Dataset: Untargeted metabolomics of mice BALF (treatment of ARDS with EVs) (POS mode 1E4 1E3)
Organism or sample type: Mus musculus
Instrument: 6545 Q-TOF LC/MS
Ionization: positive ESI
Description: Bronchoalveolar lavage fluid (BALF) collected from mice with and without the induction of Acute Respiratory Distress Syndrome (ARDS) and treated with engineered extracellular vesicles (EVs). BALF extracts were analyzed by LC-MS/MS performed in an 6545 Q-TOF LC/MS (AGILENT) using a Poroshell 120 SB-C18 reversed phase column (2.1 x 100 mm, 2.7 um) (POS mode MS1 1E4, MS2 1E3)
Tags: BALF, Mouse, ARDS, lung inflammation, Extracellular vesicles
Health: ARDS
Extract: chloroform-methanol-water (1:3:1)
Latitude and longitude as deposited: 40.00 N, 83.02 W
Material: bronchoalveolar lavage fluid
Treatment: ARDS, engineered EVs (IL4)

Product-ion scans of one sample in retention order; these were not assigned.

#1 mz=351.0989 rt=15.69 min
333.2065|39%, 333.1440|58%, 333.0796|50%, 319.1530|31%, 300.9584|24%, 291.2338|37%, 263.1989|56%, 209.1911|98%, 206.9735|47%, 193.0731|14%
137.0811|36%, 135.1198|100%, 126.1363|49%, 67.0553|48%

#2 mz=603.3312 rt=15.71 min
585.5098|3%, 567.5863|5%, 336.1283|3%, 335.1270|100%, 331.1698|7%, 291.2264|14%, 291.1951|38%, 210.1164|7%, 180.1435|3%, 155.0691|4%
121.0610|3%, 88.0481|3%, 71.0833|4%, 58.0664|4%

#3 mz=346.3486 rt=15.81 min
346.3482|100%, 314.9489|5%, 291.0728|17%, 254.2880|23%, 240.8715|5%, 235.0286|6%, 235.0104|4%, 216.9992|54%, 191.0159|3%, 179.1379|6%
143.0568|5%, 92.0566|3%, 91.0557|12%, 88.9762|3%

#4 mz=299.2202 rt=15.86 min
299.2211|100%, 271.2721|10%, 267.1449|11%, 241.1013|7%, 224.0885|6%, 197.1895|10%, 183.1745|7%, 168.1126|10%, 159.1152|8%, 112.9450|8%
100.9716|11%, 95.0065|8%, 90.0622|17%, 57.0712|13%

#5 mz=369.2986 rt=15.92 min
369.2979|100%, 351.2183|2%, 337.2241|1%, 337.0982|2%, 336.9003|1%, 320.0329|2%, 301.1656|1%, 301.1438|2%, 293.2143|1%, 251.1171|1%
159.1152|1%, 75.0440|1%

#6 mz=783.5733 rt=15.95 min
783.5721|32%, 756.5540|3%, 725.5115|5%, 724.4976|25%, 600.5021|12%, 599.4973|4%, 578.5164|2%, 552.3398|3%, 313.2715|3%, 185.0781|7%
184.0735|100%, 146.9810|11%, 130.1090|2%, 86.0970|3%

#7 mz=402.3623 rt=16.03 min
402.3607|37%, 384.3654|6%, 329.2842|3%, 327.2173|6%, 295.1946|39%, 283.2632|100%, 189.1594|3%, 145.1088|3%, 119.0547|4%, 95.0866|3%
87.0967|3%, 87.0411|3%, 86.0971|6%, 71.0866|3%

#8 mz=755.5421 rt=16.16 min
755.5426|100%, 753.7802|1%, 753.0296|1%, 746.8360|1%, 709.4429|1%, 696.4597|1%

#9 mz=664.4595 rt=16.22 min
664.4595|34%, 621.1503|7%, 609.4026|5%, 608.3981|100%, 607.3920|25%, 553.3371|5%, 552.3322|93%, 552.2580|5%, 551.3270|23%, 545.1741|7%
496.2712|47%, 495.2640|26%, 133.0856|5%, 59.0482|6%

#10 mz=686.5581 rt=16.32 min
684.5081|5%, 641.3159|4%, 636.3032|4%, 612.2963|4%, 546.3481|6%, 537.4921|4%, 526.6656|12%, 525.4188|100%, 497.3859|19%, 387.2517|5%
371.3189|6%, 99.1155|12%, 95.0845|6%, 57.0699|69%

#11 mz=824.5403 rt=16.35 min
757.5521|9%, 756.5529|100%, 697.4758|45%, 573.5396|3%, 573.4876|11%, 568.2214|3%, 551.5050|13%, 324.2540|2%, 226.1162|4%, 192.1290|2%
184.0734|3%, 146.9830|8%, 105.1126|4%, 83.0863|2%

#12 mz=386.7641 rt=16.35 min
336.2344|3%, 296.1987|17%, 295.2740|3%, 295.1950|100%, 294.1836|5%, 293.1777|8%, 181.0240|5%, 166.0599|3%, 164.0156|3%, 124.9979|3%
99.0629|6%, 86.0977|34%, 71.0841|6%, 57.0707|10%

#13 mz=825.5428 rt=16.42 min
818.5291|4%, 758.5526|7%, 757.5554|100%, 698.4816|20%, 697.4783|7%, 575.5012|5%, 574.4873|13%, 573.4827|11%, 552.5089|5%, 504.3420|4%
479.3369|11%, 478.3336|5%, 157.0845|5%, 146.9821|21%

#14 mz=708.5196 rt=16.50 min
664.4556|6%, 663.4532|54%, 663.3083|4%, 607.3905|40%, 552.3277|5%, 551.3287|22%, 495.2691|20%, 419.1210|5%, 283.2253|6%, 186.0784|10%
185.0772|32%, 184.0739|100%, 98.9852|7%, 82.0720|5%

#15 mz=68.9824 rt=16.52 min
68.9834|100%

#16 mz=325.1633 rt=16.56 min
325.1632|100%, 307.1555|13%, 293.7652|3%, 292.0820|1%, 292.0356|14%, 189.0236|9%, 160.8915|8%, 93.0311|23%, 75.0545|5%

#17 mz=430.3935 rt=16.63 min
430.3941|35%, 398.3814|10%, 398.3412|4%, 374.3416|4%, 362.3550|4%, 352.2095|3%, 342.0170|3%, 327.8781|3%, 312.2982|4%, 311.2948|100%
279.2146|3%, 147.0640|7%, 113.0445|3%, 89.0605|3%

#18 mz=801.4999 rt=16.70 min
801.4994|100%, 795.2321|2%, 793.3036|2%, 778.1618|3%, 769.3796|2%, 762.1182|1%, 756.5492|1%, 478.3290|2%, 476.3218|1%, 400.7006|1%
388.1478|1%, 363.2848|2%, 189.1040|1%, 87.0443|1%

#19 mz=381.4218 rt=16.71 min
381.4209|100%, 364.3354|2%, 349.2007|2%, 333.0502|19%, 305.2473|6%, 303.0401|2%, 251.1825|3%, 211.2058|3%, 208.1213|4%, 191.1423|5%
184.0738|3%, 153.0933|2%, 115.0764|3%, 89.0580|6%

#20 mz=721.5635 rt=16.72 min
721.5640|100%, 717.4680|1%, 717.2954|1%, 561.1890|1%, 550.4778|1%, 477.4352|1%, 475.4251|1%, 360.2671|1%, 185.0750|3%, 184.0728|7%

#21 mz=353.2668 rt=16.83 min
353.2680|100%, 321.2125|12%, 321.1176|4%, 315.1882|3%, 308.0694|1%, 298.1488|5%, 285.0562|5%, 238.9292|7%, 227.0633|18%, 204.1046|5%
196.1259|3%, 80.9493|1%, 59.0509|1%, 56.9657|12%

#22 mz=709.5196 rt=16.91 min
677.4542|11%, 664.4540|34%, 659.3674|12%, 608.3952|30%, 552.3289|13%, 517.3221|8%, 496.2719|14%, 186.0761|25%, 185.0786|35%, 184.0743|100%
177.1100|8%, 90.0660|7%, 83.0483|10%, 57.0314|10%

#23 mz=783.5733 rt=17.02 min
783.5737|30%, 766.0306|3%, 724.4976|20%, 601.5229|4%, 600.5054|12%, 599.4995|6%, 577.5204|2%, 549.4891|3%, 185.0800|4%, 184.0737|100%
184.0352|3%, 146.9819|28%, 117.0898|4%, 86.0984|6%

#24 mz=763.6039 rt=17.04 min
763.6033|12%, 623.5024|14%, 587.4929|3%, 498.2302|3%, 478.3282|3%, 426.4506|10%, 425.4500|11%, 313.2777|4%, 187.0820|5%, 186.0787|9%
185.0775|16%, 184.0745|100%, 146.9826|3%, 81.0693|4%

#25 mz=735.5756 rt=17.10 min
735.5731|12%, 185.0769|13%, 184.1607|1%, 184.0742|100%, 125.0010|1%, 104.1078|1%

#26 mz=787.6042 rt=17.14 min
787.6034|12%, 756.5464|3%, 698.4864|2%, 573.4696|2%, 478.3308|3%, 388.2398|2%, 185.0793|21%, 184.0733|100%, 164.0124|2%, 146.9823|3%
124.9951|2%, 115.0823|2%, 86.0956|3%, 59.0468|3%

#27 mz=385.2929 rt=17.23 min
385.2940|100%, 367.3540|1%, 329.2261|1%, 321.2046|1%, 297.3045|1%, 295.1933|5%, 293.1786|15%, 255.1268|3%, 184.0705|1%, 179.1120|3%
95.0823|2%, 90.0923|1%, 86.0980|2%, 81.0720|2%

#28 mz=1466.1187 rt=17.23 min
1466.1185|100%, 917.6313|2%, 818.6475|2%, 760.5764|2%, 748.5804|2%, 746.5676|2%, 734.5684|53%, 733.5637|6%, 732.5559|30%, 706.5352|5%
198.0905|4%, 186.0749|1%, 184.0741|69%, 104.1068|3%

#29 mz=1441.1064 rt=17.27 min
1441.1066|82%, 756.5547|2%, 754.4952|3%, 750.6014|3%, 748.5838|3%, 735.5748|19%, 734.5717|21%, 708.5508|7%, 707.5422|26%, 706.5386|20%
186.0760|2%, 185.0760|11%, 184.0745|100%, 86.0972|15%

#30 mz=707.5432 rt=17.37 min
707.5403|10%, 185.0782|15%, 184.1348|2%, 184.0737|100%, 124.9989|3%, 104.1077|3%, 87.0422|1%, 86.0955|4%

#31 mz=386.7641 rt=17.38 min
341.3540|2%, 330.2925|2%, 297.2593|3%, 296.1960|13%, 295.1960|100%, 293.1795|2%, 291.1242|3%, 259.1366|3%, 181.0233|3%, 166.0588|2%
162.9472|2%, 124.9970|5%, 95.0877|4%, 86.0977|16%

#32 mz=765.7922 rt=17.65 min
707.5005|3%, 552.5026|3%, 502.3302|3%, 497.3001|3%, 478.3303|10%, 398.4183|7%, 397.4148|63%, 370.3874|14%, 369.3846|100%, 186.0779|5%
184.0741|9%, 130.1597|10%, 104.1031|3%, 85.1006|4%

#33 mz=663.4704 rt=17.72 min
663.4711|100%, 607.3893|11%, 552.3308|2%, 551.4927|2%, 551.3297|16%, 495.2700|8%, 439.2002|1%, 426.2731|2%, 184.0723|3%, 166.1297|4%
109.0976|3%, 104.1050|4%, 58.0715|3%, 57.0678|3%

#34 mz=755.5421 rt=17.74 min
755.5403|100%, 753.4905|1%, 752.2302|1%, 741.0430|1%, 734.5706|1%, 732.5569|1%, 729.5105|1%, 728.5161|1%, 713.9189|1%, 706.5295|1%
698.5333|1%, 696.4578|2%, 559.2212|1%, 118.9024|1%

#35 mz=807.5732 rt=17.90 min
807.5710|13%, 800.5923|3%, 749.4980|2%, 625.5125|1%, 540.3011|1%, 469.2780|2%, 185.0768|13%, 184.1399|1%, 184.0738|100%, 181.1246|2%
117.0699|3%, 104.1063|3%, 98.9842|1%, 97.0639|1%

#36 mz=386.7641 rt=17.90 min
369.1972|2%, 296.2004|16%, 295.1954|100%, 294.1815|6%, 267.1629|3%, 259.1375|2%, 193.1217|2%, 184.0682|2%, 181.0274|4%, 163.0159|7%
162.9454|3%, 117.0542|3%, 86.0964|23%, 57.0693|2%

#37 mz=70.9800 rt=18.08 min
70.9810|100%, 56.1760|1%, 56.0489|15%

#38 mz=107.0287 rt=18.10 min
107.0279|100%, 97.9699|2%, 77.0186|14%, 75.0005|7%, 74.9311|45%

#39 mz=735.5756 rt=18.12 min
735.5765|12%, 499.3005|1%, 257.1561|2%, 185.0783|17%, 184.1399|2%, 184.0743|100%, 167.1085|2%, 125.0003|1%, 86.0955|2%, 61.0841|3%
60.0820|3%

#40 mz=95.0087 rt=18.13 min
95.0079|100%, 92.9927|9%, 86.0006|6%, 80.9709|13%, 75.0032|4%, 68.9816|9%, 64.9976|5%, 62.9808|12%, 60.9513|3%

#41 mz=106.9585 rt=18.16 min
89.0177|29%, 83.9281|4%, 82.9611|4%, 77.0427|3%, 77.0176|17%, 75.0485|2%, 75.0355|2%, 75.0026|73%, 74.9721|3%, 74.9316|100%
70.9801|3%, 60.9890|2%, 59.0074|39%, 56.9655|3%

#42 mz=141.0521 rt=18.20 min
141.0504|100%, 136.9261|13%, 127.0344|5%, 115.9371|3%, 113.0222|1%, 112.9203|2%, 109.0236|95%, 108.9530|51%, 101.9587|9%, 96.9622|12%
79.0132|1%, 68.9793|4%

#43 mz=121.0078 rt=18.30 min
121.0072|74%, 94.9419|2%, 93.0139|17%, 92.9830|1%, 92.9446|4%, 92.8974|2%, 91.0350|15%, 90.9939|9%, 90.9473|3%, 89.0174|2%
88.9530|100%, 88.9311|3%, 88.9096|2%, 75.0018|3%

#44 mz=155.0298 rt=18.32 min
155.0301|31%, 146.9551|2%, 142.9762|5%, 136.9299|2%, 131.9555|3%, 129.9421|3%, 124.9698|5%, 123.0038|100%, 122.9301|9%, 106.9551|2%
95.0093|14%, 84.9569|2%, 77.0001|3%, 74.9989|4%

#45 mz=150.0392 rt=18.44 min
150.0374|46%, 132.0288|21%, 119.9867|87%, 119.9496|10%, 118.0104|16%, 117.9895|78%, 117.9717|100%, 116.9861|28%, 104.9644|33%, 102.9478|34%
87.9618|27%, 85.9624|13%, 84.9608|25%, 55.9350|11%

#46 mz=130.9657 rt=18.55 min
130.9653|25%, 102.9959|2%, 102.9447|2%, 102.9313|1%, 100.9306|2%, 86.9737|11%, 86.9503|2%, 85.0076|1%, 84.9599|100%

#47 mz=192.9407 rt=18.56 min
192.9429|12%, 175.0189|10%, 161.0186|22%, 149.9077|10%, 131.0086|37%, 128.9631|14%, 127.9565|9%, 116.9293|9%, 102.9968|7%, 100.9330|13%
86.9934|12%, 85.9644|17%, 84.9606|100%, 70.9783|14%

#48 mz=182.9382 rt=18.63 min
182.9403|80%, 165.0524|83%, 165.0124|8%, 164.9335|16%, 154.9743|6%, 154.9533|6%, 152.9176|5%, 151.0372|97%, 150.9895|100%, 150.9634|22%
150.9486|19%, 136.9311|100%, 132.9055|4%, 118.9553|8%

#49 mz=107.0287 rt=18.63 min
93.0116|1%, 89.0191|23%, 88.9530|10%, 84.9564|8%, 77.0196|25%, 75.0015|63%, 74.9785|2%, 74.9314|100%, 69.9559|23%, 63.0221|2%
62.9989|18%, 60.9843|10%, 59.0856|1%, 59.0080|86%

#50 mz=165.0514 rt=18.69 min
147.0024|17%, 132.9587|23%, 117.0296|20%, 107.9289|14%, 103.0145|50%, 102.9459|19%, 100.9514|18%, 100.9332|66%, 97.9604|16%, 88.9682|100%
86.9536|55%, 84.9593|27%, 72.9353|14%, 56.9427|58%

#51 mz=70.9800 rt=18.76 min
70.9811|100%, 66.4783|2%

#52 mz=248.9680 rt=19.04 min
231.9142|13%, 231.0608|9%, 230.9598|16%, 216.9373|21%, 212.9460|100%, 206.8822|19%, 198.9315|88%, 189.0490|20%, 182.9380|14%, 167.9446|15%
140.9106|16%, 129.8786|10%, 112.8974|10%, 84.9591|16%

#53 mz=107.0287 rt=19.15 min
89.1152|1%, 89.0187|6%, 88.9542|22%, 77.0160|6%, 75.0425|4%, 75.0018|100%, 74.9710|2%, 74.9320|21%, 70.9798|6%, 63.0024|4%
60.9875|9%, 59.0073|57%

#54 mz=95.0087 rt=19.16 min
95.0092|100%, 93.0216|1%, 92.9921|13%, 88.9559|5%, 76.9969|7%, 75.0044|11%, 62.9811|1%

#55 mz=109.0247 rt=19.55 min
109.0252|100%, 95.0098|8%, 91.8826|1%, 90.9785|27%, 90.9011|3%, 89.9395|11%, 84.9638|3%, 81.0171|1%, 80.9904|17%, 80.9490|9%
79.0144|46%, 55.9314|1%

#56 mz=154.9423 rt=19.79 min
146.0264|2%, 138.9460|3%, 137.0237|8%, 136.9841|12%, 136.9317|100%, 131.9459|2%, 124.9654|3%, 123.0035|82%, 122.9283|2%, 119.0232|2%
119.0079|5%, 95.0066|4%, 90.9461|5%, 80.9933|3%

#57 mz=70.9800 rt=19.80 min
71.4412|17%, 71.0483|27%, 71.0182|1%, 70.9808|100%, 70.9411|32%

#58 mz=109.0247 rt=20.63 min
109.0242|100%, 107.0090|6%, 91.0082|1%, 90.9795|12%, 90.9557|2%, 84.9574|3%, 80.9915|13%, 80.9465|2%, 79.0141|22%, 77.0005|7%
58.9524|4%

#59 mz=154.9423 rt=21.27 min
154.9444|16%, 137.0320|12%, 137.0196|17%, 136.9825|16%, 136.9325|83%, 131.9566|6%, 127.0330|2%, 126.9882|4%, 124.9653|13%, 123.0038|100%
122.9301|9%, 119.0183|5%, 118.9198|8%, 108.9883|15%

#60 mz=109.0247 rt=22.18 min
109.0252|100%, 107.0086|11%, 105.0013|3%, 99.9535|4%, 95.0081|9%, 94.9494|5%, 90.9808|29%, 90.9562|6%, 84.9616|6%, 80.9942|29%
80.0202|2%, 79.0137|41%, 76.9976|2%, 76.9237|3%

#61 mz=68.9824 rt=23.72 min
56.9635|100%

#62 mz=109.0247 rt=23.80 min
109.0250|100%, 107.0090|7%, 100.0855|1%, 90.9809|9%, 89.0151|3%, 80.9944|31%, 80.9619|5%, 79.0145|12%, 59.0061|5%, 58.9548|1%

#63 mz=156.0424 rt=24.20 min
156.0444|39%, 150.9150|20%, 150.0857|24%, 138.0055|22%, 133.9487|55%, 125.9639|34%, 112.0517|20%, 110.9460|58%, 89.9687|100%, 84.9585|37%
78.9855|53%, 66.0180|58%, 60.9845|43%, 52.9476|23%

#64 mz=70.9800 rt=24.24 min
70.9808|100%, 56.9660|26%

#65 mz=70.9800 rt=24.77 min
71.0864|2%, 71.0494|100%, 70.9800|14%
